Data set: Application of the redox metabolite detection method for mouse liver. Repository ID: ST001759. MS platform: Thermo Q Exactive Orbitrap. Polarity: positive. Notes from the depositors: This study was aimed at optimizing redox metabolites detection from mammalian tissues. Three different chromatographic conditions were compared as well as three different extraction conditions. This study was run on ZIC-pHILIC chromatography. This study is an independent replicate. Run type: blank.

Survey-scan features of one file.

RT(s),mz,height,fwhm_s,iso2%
1001,268.893,1.8e5,276,-
1001,98.984,7.5e4,17,-
1005,139.050,8.3e4,17,-
1011,557.246,3.7e4,222,-
1013,139.050,6.8e4,24,-
1013,422.865,3.6e4,183,-
1025,144.928,3.4e5,213,-
1026,226.936,7.4e4,275,-
1040,98.984,6.6e4,11,-
1044,139.018,1.3e5,8,-
1046,98.984,6.7e4,17,-
1047,74.097,1.7e6,30,-
1049,139.050,7.8e4,18,-
1053,533.326,3.3e5,6,-
1053,498.288,7.9e4,9,-
1055,300.201,3.9e4,33,-
1056,139.050,9.2e4,23,-
1058,139.018,1.2e5,15,-
1069,135.102,6.5e5,29,-
1069,533.326,1.8e5,11,-
1069,480.278,4.4e4,8,-
1069,516.300,3.2e4,8,-
1070,531.310,3.7e4,9,-
1072,74.097,1.8e6,26,-
1072,111.092,8.7e4,15,-
1075,292.908,5.2e4,255,-
1078,414.850,8.8e4,231,-
1079,533.326,1.4e5,6,-
1081,139.050,8.1e4,14,-
1081,116.107,7.5e4,26,-
1081,130.958,3.5e4,172,-
1085,546.793,6.5e4,92,-
1085,454.843,4.7e4,65,-
1085,652.757,3.7e4,68,-
1087,168.946,4.3e5,202,-
1087,308.886,1.6e5,250,-
1087,374.857,1.1e5,225,-
1087,552.811,6.6e4,51,-
1088,286.928,6.1e4,80,-
1088,314.903,5.6e4,56,-
1088,358.892,5.2e4,60,-
1088,312.907,3.6e4,62,-
1090,402.882,8.0e4,74,-
1090,424.864,7.3e4,68,-
1091,340.882,2.9e5,83,-
1091,252.928,7.9e4,152,-
1091,98.984,6.7e4,20,-
1091,480.821,4.1e4,62,-
1091,530.829,3.8e4,38,-
1093,135.102,6.7e5,74,-
1093,318.900,1.2e5,121,-
1093,139.018,9.2e4,8,-
1093,486.839,8.1e4,60,-
1097,380.874,1.7e5,81,-
1097,139.050,8.1e4,29,-
1097,217.107,3.4e4,17,-
1099,274.910,6.3e5,86,-
1099,127.075,3.9e4,259,-
1099,508.846,3.6e4,30,-
1099,348.878,3.4e4,62,-
1100,234.918,8.3e5,169,-
1100,296.918,7.3e4,84,-
1100,464.883,3.2e4,62,-
1103,586.785,3.6e4,74,-
1103,398.872,3.2e4,95,-
1105,446.846,1.3e5,71,-
1105,658.774,3.3e4,44,-
1106,208.939,1.0e5,92,-
1106,396.848,4.6e4,74,-
1106,128.949,3.2e4,92,-
1108,128.954,3.5e6,113,-
1108,250.892,1.1e5,187,-
1108,290.884,9.9e4,87,-
1111,332.162,3.8e4,84,-
1112,74.097,1.8e6,74,-
1115,486.865,3.5e4,74,-
1117,356.856,5.5e4,51,-
1121,139.018,1.1e5,45,-
1124,144.928,4.0e5,41,-
1130,146.926,3.4e4,54,-
1132,184.920,6.4e4,181,-
1133,139.050,6.8e4,21,-
1136,157.086,3.6e4,15,-
1138,144.928,3.7e5,21,-
1156,420.332,3.8e6,5,-
1156,399.251,3.1e6,5,-
1156,171.138,6.2e5,6,-
1156,313.143,5.0e5,6,-
1156,448.363,4.1e5,6,-
1156,239.149,3.8e5,5,-
1156,226.180,3.6e5,5,-
1156,228.196,3.4e5,6,-
1156,121.040,2.5e5,8,-
1156,244.191,2.4e5,8,-
1156,391.284,2.3e5,8,-
1156,532.385,2.1e5,5,-
1156,576.411,1.9e5,5,-
1156,488.358,1.7e5,6,-
1156,620.436,1.6e5,6,-
1156,482.405,1.6e5,5,-
